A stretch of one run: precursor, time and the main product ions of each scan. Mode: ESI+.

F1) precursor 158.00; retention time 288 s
78.9977 15
97.0082 47
102.0918 5
106.9924 26
125.0028 100
139.0186 5

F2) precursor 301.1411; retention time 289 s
65.9443 5
65.9480 13
70.0582 2
91.0573 2
120.9294 2
257.0445 3
281.8725 2
292.6901 2
301.1410 100

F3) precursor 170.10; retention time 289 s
55.9353 2
88.9689 3
92.0501 13
93.0579 19
128.9511 15
146.9616 12
146.9815 2
170.0966 100

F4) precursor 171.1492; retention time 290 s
55.0551 10
69.0707 2
72.0452 54
83.0862 13
89.0716 57
93.0532 2
148.0186 3
171.1493 100

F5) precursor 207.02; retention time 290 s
55.0187 34
115.0214 7
115.9644 100
116.9723 28
133.9748 44
143.0163 36
156.9912 9
165.9913 10
184.0016 26

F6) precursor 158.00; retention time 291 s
78.9976 13
97.0082 52
102.0920 6
106.9923 27
125.0028 100
139.0185 4
148.0187 4

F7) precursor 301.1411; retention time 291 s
120.9171 3
154.0978 4
234.8302 4
257.0434 4
262.7592 3
301.1410 100

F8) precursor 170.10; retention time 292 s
55.9353 3
65.0393 1
88.9690 2
92.0500 12
93.0579 18
128.9510 15
146.9615 13
146.9813 2
153.0696 1
170.0965 100

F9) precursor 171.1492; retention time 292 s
55.0551 10
69.0705 3
72.0452 57
83.0862 14
89.0716 56
171.1492 100

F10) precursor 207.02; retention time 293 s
55.0187 31
115.9644 100
116.9722 25
133.0649 6
133.9748 47
143.0162 40
156.9909 6
165.9912 9
184.0016 32

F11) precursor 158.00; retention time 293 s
78.9977 17
97.0082 50
102.0920 5
106.9924 27
125.0028 100
139.0182 5
148.0188 4

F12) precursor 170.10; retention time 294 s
55.9353 3
88.9688 2
92.0501 13
93.0579 21
128.9510 14
146.9615 15
146.9808 3
170.0966 100

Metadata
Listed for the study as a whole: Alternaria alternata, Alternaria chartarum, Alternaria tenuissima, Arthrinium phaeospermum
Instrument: Q Exactive Plus
Preparation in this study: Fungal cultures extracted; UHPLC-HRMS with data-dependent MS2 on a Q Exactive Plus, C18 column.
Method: UHPLC-HRMS ddMS2 C18 Q Exactive Plus
Study: environmental fungi dataset 01
Tags: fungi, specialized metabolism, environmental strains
